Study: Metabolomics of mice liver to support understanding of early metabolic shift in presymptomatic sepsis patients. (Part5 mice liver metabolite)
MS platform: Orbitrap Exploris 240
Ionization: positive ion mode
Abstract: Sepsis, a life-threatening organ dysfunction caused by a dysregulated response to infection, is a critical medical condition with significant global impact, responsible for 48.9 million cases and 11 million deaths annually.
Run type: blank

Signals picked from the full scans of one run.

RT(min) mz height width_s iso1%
1.54 398.805 2.5e4 47 -
1.54 466.819 2.4e4 10 -
1.54 272.881 2.4e4 8 -
1.54 401.802 2.2e4 48 -
1.54 280.890 2.2e4 37 -
1.54 465.807 2.1e4 13 -
1.54 130.982 2.1e4 6 -
1.54 135.945 2.0e4 9 -
1.54 402.800 1.9e4 49 -
1.54 420.810 1.9e4 100 -
1.55 162.956 4.4e5 11 -
1.55 462.825 3.7e5 29 16
1.55 172.992 2.0e5 26 -
1.55 163.940 1.7e5 27 -
1.55 484.828 1.3e5 57 17
1.55 144.102 1.3e5 3 -
1.55 463.809 1.1e5 6 -
1.55 470.812 1.0e5 4 -
1.55 460.830 9.6e4 4 -
1.55 72.961 8.9e4 4 -
1.55 114.066 8.7e4 13 -
1.55 482.835 7.5e4 31 -
1.55 181.951 6.7e4 8 -
1.55 505.831 6.0e4 13 -
1.55 488.822 5.8e4 4 -
1.55 148.097 5.5e4 156 -
1.55 485.811 5.3e4 154 -
1.55 461.830 5.2e4 4 -
1.55 279.884 4.4e4 3 -
1.55 445.798 4.1e4 4 -
1.55 154.982 3.8e4 30 -
1.55 479.852 3.1e4 10 -
1.55 160.961 3.0e4 5 -
1.55 172.008 3.0e4 21 -
1.55 214.107 2.6e4 4 -
1.55 471.796 2.5e4 4 -
1.55 489.806 2.4e4 4 -
1.55 487.838 2.3e4 10 -
1.55 276.873 2.3e4 36 -
1.55 426.798 1.9e4 10 -
1.55 408.787 1.8e4 30 -
1.57 103.050 4.9e4 29 -
1.57 144.997 3.5e4 22 -
1.60 114.066 8.1e4 3 -
1.61 365.105 5.5e4 4 -
1.61 360.150 2.9e4 4 -
1.64 114.066 8.9e4 18 -
1.75 599.661 1.9e4 74 -
1.79 467.801 5.1e4 157 -
1.82 260.878 2.1e4 52 -
1.84 295.892 4.0e4 93 -
1.85 102.972 2.5e4 21 -
1.85 277.881 2.2e4 24 -
1.86 159.013 1.1e5 41 -
1.86 431.818 9.8e4 32 19
1.86 173.961 4.4e4 59 -
1.86 149.961 4.1e4 51 -
1.86 430.823 1.9e4 24 -
1.86 182.009 1.9e4 244 -
1.87 167.091 3.0e5 19 -
1.87 254.139 3.9e4 13 -
1.87 258.901 3.0e4 46 -
1.87 178.123 2.1e4 9 -
1.88 163.977 3.0e4 36 -
1.88 119.070 2.6e4 17 -
1.88 429.824 2.6e4 23 -
1.88 93.055 2.4e4 16 -
1.90 149.081 2.9e4 19 -
1.91 75.044 4.1e4 17 -
1.91 168.095 2.1e4 23 -
1.91 297.242 1.8e4 127 -
1.92 189.073 1.6e5 16 10
1.92 322.916 3.4e4 56 -
1.92 467.746 2.4e4 86 -
1.95 132.958 3.0e5 43 -
1.95 150.969 1.8e5 52 -
1.96 103.979 2.2e4 35 -
1.96 184.118 2.0e4 15 -
1.97 114.066 9.3e4 46 -
1.97 88.968 3.6e4 27 -
1.99 113.060 1.5e5 111 -
1.99 104.963 7.6e4 54 -
1.99 131.961 2.0e4 42 -
2.15 146.118 4.7e5 4 8
2.18 97.966 4.9e4 120 -
2.18 99.964 2.2e4 109 -
2.23 141.959 1.7e5 5 -
2.23 159.969 8.2e4 6 -
2.23 113.964 5.2e4 6 -
2.23 131.975 2.5e4 25 -
2.27 185.185 4.2e4 5 -
2.36 176.000 2.4e4 80 -
2.49 284.884 1.9e4 191 -
2.51 152.107 3.5e4 35 -
2.52 135.969 4.3e5 73 -
2.54 134.985 1.9e4 80 -
2.58 92.996 2.4e4 199 -
2.66 69.045 4.1e5 115 -
2.69 135.969 4.3e5 23 -
2.72 336.803 5.9e4 190 -
2.73 104.107 5.3e4 35 -
2.82 114.066 7.5e4 51 -
2.93 192.159 2.7e4 4 -
2.99 318.792 8.3e4 238 -
3.02 107.974 5.6e4 123 -
3.03 114.091 2.3e5 73 -
3.18 137.970 7.8e4 243 -
3.18 139.965 3.3e4 171 -
3.18 133.974 3.0e4 127 -
3.22 330.337 2.9e4 227 -
3.23 119.959 1.3e5 54 -
3.23 246.862 5.9e4 233 -
3.27 271.871 2.5e4 153 -
3.40 264.891 2.0e4 127 -
3.41 314.314 3.4e4 206 -
3.49 178.956 2.0e4 102 -
3.50 366.798 1.9e4 211 -
3.51 113.060 1.4e5 58 -
3.60 119.959 1.1e5 20 -
3.61 265.889 5.4e4 245 -
3.64 136.986 5.5e4 193 -
3.64 262.878 4.7e4 245 -
3.64 582.658 2.3e4 146 -
3.64 217.884 2.2e4 126 -
3.64 521.721 2.0e4 107 -
3.66 80.049 4.7e5 88 -
3.68 281.876 2.8e4 119 -
3.69 135.969 4.4e5 12 -
3.69 136.953 7.4e4 126 -
3.70 235.894 2.7e4 126 -
3.72 464.722 6.3e4 147 -
3.81 306.895 2.8e4 155 -
3.83 583.745 2.0e4 94 -
3.86 69.045 3.8e5 4 -
3.86 257.248 1.2e5 313 -
3.86 93.980 2.4e4 158 -
3.87 349.811 2.1e4 198 -
3.88 87.968 5.2e4 172 -
3.88 481.725 4.0e4 156 -
3.88 462.727 2.0e4 153 -
3.92 114.066 7.2e4 29 -
3.96 96.159 1.5e5 4 -
3.96 280.905 3.4e4 123 -
3.97 266.912 2.5e4 202 -
3.98 119.959 1.3e5 23 -
4.00 258.251 2.4e4 218 -
4.02 359.041 5.9e4 6 -
4.02 287.087 5.4e4 5 -
4.02 487.945 4.5e4 6 -
4.02 143.162 4.5e4 4 -
4.02 259.092 3.5e4 5 -
4.02 221.113 3.1e4 6 -
4.02 273.108 2.6e4 4 -
4.02 283.093 2.5e4 5 -
4.02 458.942 2.3e4 5 -
4.02 260.100 2.1e4 4 -
4.02 410.002 1.9e4 4 -
4.03 242.089 3.9e5 5 8
4.03 477.391 8.0e4 3 -
4.03 164.147 6.2e4 4 -
4.03 360.025 6.2e4 6 -
4.03 337.241 5.4e4 4 -
4.03 383.247 4.6e4 4 -
4.03 382.239 4.1e4 4 -
4.03 159.946 3.8e4 120 -
4.03 476.384 2.7e4 3 -
4.03 240.094 2.5e4 4 -
4.03 483.171 2.5e4 4 -
4.03 405.022 2.0e4 5 -
4.03 308.249 1.9e4 4 -
4.04 241.083 6.1e4 5 -
4.04 660.309 2.2e4 80 -
4.04 264.071 2.0e4 5 -
4.06 140.152 1.6e5 5 -
4.06 94.147 9.7e4 5 -
4.07 139.146 1.9e4 4 -
4.09 114.066 7.3e4 11 -
4.12 265.875 2.2e4 42 -
4.14 252.144 9.3e4 18 14
4.17 134.961 8.6e4 118 -
4.17 96.982 5.6e4 31 -
4.17 181.951 4.1e4 13 -
4.17 346.009 2.7e4 20 -
4.18 81.954 4.5e4 36 -
4.18 97.966 3.2e4 12 -
4.19 180.967 4.0e4 14 -
4.19 461.830 1.8e4 22 -
4.20 162.956 2.8e5 106 -
4.20 462.825 1.2e5 16 19
4.20 90.971 1.2e5 31 -
4.20 467.801 7.1e4 14 -
4.20 94.065 6.2e4 5 -
4.20 460.830 3.4e4 10 -
4.20 463.808 3.3e4 13 -
4.20 266.873 3.3e4 219 -
4.20 309.871 3.2e4 10 -
4.20 104.951 2.6e4 10 -
4.20 521.721 2.2e4 84 -
4.20 426.798 2.1e4 9 -
4.20 160.961 2.0e4 9 -
4.20 162.112 1.9e4 28 -
4.20 383.801 1.9e4 38 -
4.20 495.796 1.8e4 21 -
4.22 119.959 1.5e5 14 -
4.22 484.828 1.5e5 14 15
4.22 79.956 1.1e5 45 -
4.22 470.812 9.8e4 9 13
4.22 163.940 9.4e4 120 -
4.22 322.879 7.5e4 131 -
4.22 485.811 6.9e4 33 -
4.22 381.800 6.5e4 51 -
4.22 488.822 6.2e4 9 -
4.22 480.836 5.6e4 10 -
4.22 482.835 4.0e4 14 -
4.22 145.954 3.0e4 244 -
4.22 279.884 2.9e4 17 -
4.22 471.796 2.7e4 9 -
4.22 166.987 2.4e4 8 -
4.22 583.745 2.1e4 42 -
4.22 214.107 2.0e4 5 -
4.22 365.790 1.9e4 27 -
4.22 505.831 1.9e4 24 -
4.22 445.798 1.8e4 8 -
4.22 468.818 1.8e4 8 -
4.23 114.066 7.8e4 4 -
4.23 363.790 7.3e4 86 -
4.23 240.123 2.8e4 6 -
4.23 408.787 2.5e4 12 -
4.23 487.838 2.3e4 9 -
4.23 489.806 2.1e4 9 -
4.24 114.091 2.4e5 9 -
4.24 118.966 1.8e5 39 -
4.24 313.310 1.4e5 317 -
4.24 295.891 6.1e4 56 -
4.24 178.123 4.2e4 10 -
4.24 466.818 2.3e4 16 -
4.24 77.965 2.3e4 89 -
4.24 223.110 2.3e4 4 -
4.24 425.814 2.1e4 8 -
4.24 155.107 1.8e4 18 -
4.25 422.804 4.2e4 86 -
4.25 236.149 2.8e4 4 -
4.25 75.100 2.7e4 17 -
4.25 127.073 2.5e4 8 -
4.25 521.773 2.0e4 14 -
4.25 430.823 1.9e4 5 -
4.25 303.857 1.9e4 9 -
4.26 254.139 1.2e5 4 -
4.26 103.050 1.0e5 10 -
4.26 294.908 4.3e4 24 -
4.26 125.032 2.7e4 11 -
4.26 677.335 2.6e4 252 -
4.26 509.720 2.5e4 19 -
4.26 267.885 2.2e4 168 -
4.26 76.039 2.1e4 67 -
4.26 328.321 2.0e4 73 -
4.26 361.795 1.9e4 30 -
4.27 148.977 1.9e5 68 -
4.27 418.811 2.8e4 64 -
4.29 102.972 3.2e4 28 -
4.29 138.981 2.3e4 184 -
4.30 225.126 1.0e5 6 -
4.30 88.968 5.8e4 6 -
4.30 279.056 3.8e4 6 -
4.30 675.250 3.5e4 3 -
4.30 137.046 3.2e4 6 -
4.30 120.058 3.0e4 6 -
4.30 85.101 2.7e4 245 -
4.30 216.098 2.7e4 7 -
4.30 326.053 2.0e4 6 -
4.30 219.982 1.9e4 3 -
4.31 165.055 4.0e4 6 -
4.31 324.053 3.5e4 6 -
4.31 258.901 2.9e4 76 -
4.31 466.723 2.7e4 81 -
4.31 256.263 2.5e4 78 -
4.31 163.112 2.3e4 84 -
4.32 75.044 1.0e5 12 -
4.32 93.055 5.5e4 12 -
4.32 130.965 2.8e4 18 -
4.32 130.032 2.3e4 73 -
4.32 103.055 2.0e4 3 -
4.32 151.061 1.9e4 81 -
4.33 205.047 3.7e4 12 -
4.33 101.107 3.4e4 11 -
4.33 127.050 1.9e4 27 -
4.34 69.045 4.6e5 20 -
4.34 84.044 1.8e5 161 -
4.34 142.097 3.0e4 7 -
4.34 255.098 2.1e4 8 -
4.34 271.871 2.1e4 76 -
4.34 217.082 1.9e4 25 -
4.37 119.070 7.4e4 11 -
4.37 184.118 5.8e4 9 -
4.37 260.878 3.6e4 49 -
4.37 97.040 2.8e4 81 -
4.38 152.107 4.6e5 7 11
4.38 146.118 4.3e5 9 8
4.38 267.896 2.1e4 75 -
4.39 134.081 3.0e4 155 -
4.43 150.091 4.5e4 8 -
4.43 277.881 2.7e4 78 -
4.45 429.824 2.3e4 58 -
4.47 73.969 1.9e5 54 -
4.47 80.051 3.4e4 5 -
4.47 192.159 3.1e4 13 -
4.49 103.979 4.7e4 150 -
4.49 306.895 2.2e4 66 -
4.50 114.066 8.2e4 26 -
4.50 100.039 2.5e4 53 -
4.53 206.121 2.5e4 10 -
4.54 511.200 7.6e4 3 -
4.54 513.678 4.2e4 5 -
4.54 192.138 1.9e4 7 -
4.55 130.050 4.3e4 51 -
4.58 431.819 7.2e4 79 -
4.59 268.154 4.2e4 13 -
4.60 241.128 3.5e4 6 -
4.60 109.076 3.3e4 27 -
4.61 168.066 3.2e4 25 -
4.63 156.113 1.8e4 12 -
4.64 112.051 1.1e5 13 -
4.64 136.062 1.0e5 26 -
4.64 253.216 2.2e4 89 -
4.65 266.139 4.6e4 16 -
4.65 263.110 2.1e4 12 -
4.65 112.039 1.8e4 81 -
4.66 210.112 1.7e5 10 11
4.66 152.057 2.8e4 18 -
4.68 132.066 2.7e4 81 -
4.69 202.180 2.7e5 8 11
4.69 96.044 1.4e5 36 -
4.69 163.061 3.0e4 11 -
4.69 150.055 2.1e4 19 -
4.70 282.170 3.2e4 13 -
4.70 253.860 1.8e4 48 -
4.71 94.065 4.2e4 8 -
4.71 124.097 3.5e4 17 -
4.73 129.052 3.3e4 18 -
4.74 252.123 1.8e5 8 16
4.74 250.144 1.5e5 8 18
4.74 123.092 9.4e4 24 -
4.74 129.102 2.0e4 50 -
4.74 110.096 1.8e4 33 -
4.75 281.247 1.9e4 63 -
4.76 172.170 7.2e4 7 -
4.76 135.044 5.5e4 9 -
4.76 195.115 2.4e4 8 -
4.77 158.154 1.7e5 13 -
4.77 495.741 2.9e4 58 -
4.79 139.050 8.8e4 19 -
4.79 264.123 3.2e4 11 -
4.79 235.119 1.8e4 10 -
4.80 89.964 3.2e5 3 -
4.80 121.040 5.3e4 15 -
4.80 166.123 2.6e4 7 -
4.82 236.128 3.2e5 12 15
4.82 89.071 7.0e4 181 -
4.82 192.087 3.9e4 10 -
4.82 155.082 2.0e4 57 -
4.83 143.082 2.5e4 80 -
4.83 212.113 2.1e4 16 -
4.83 97.966 2.1e4 41 -
4.86 89.964 3.2e5 41 -
4.86 177.076 8.1e4 19 -
4.86 135.065 2.3e4 21 -
4.87 163.123 2.6e4 15 -
4.90 217.068 1.2e5 18 -
4.90 218.139 2.3e4 8 -
4.91 253.860 1.8e4 35 -
4.92 160.108 3.2e4 11 -
4.93 117.055 1.3e5 22 -
4.93 159.013 1.0e5 114 -
4.93 157.047 2.9e4 17 -
4.94 238.144 2.9e5 15 -
4.94 280.154 2.1e4 22 -
4.96 178.123 1.1e5 11 14
4.96 126.055 3.4e4 244 -
4.96 166.072 1.9e4 17 -
4.97 74.060 2.4e5 61 -
4.98 168.102 3.9e4 8 -
4.98 241.216 2.6e4 89 -
4.98 240.123 1.9e4 13 -
5.00 181.107 3.5e4 13 -
5.00 156.138 2.9e4 20 -
5.02 114.066 8.8e4 22 -
5.03 577.708 2.0e4 79 -
5.03 172.141 1.9e4 89 -
5.04 254.139 5.6e4 19 -
5.04 282.170 5.3e4 9 -
5.05 199.128 6.2e4 3 18
5.05 283.175 1.9e4 38 -
5.06 98.060 3.3e4 130 -
5.06 129.053 2.7e4 29 -
5.06 182.058 2.5e4 9 -
5.08 266.139 2.4e4 22 -
5.08 272.258 2.1e4 84 -
5.09 151.096 3.1e5 5 -
5.09 149.961 9.5e4 123 -
5.09 167.972 2.5e4 87 -
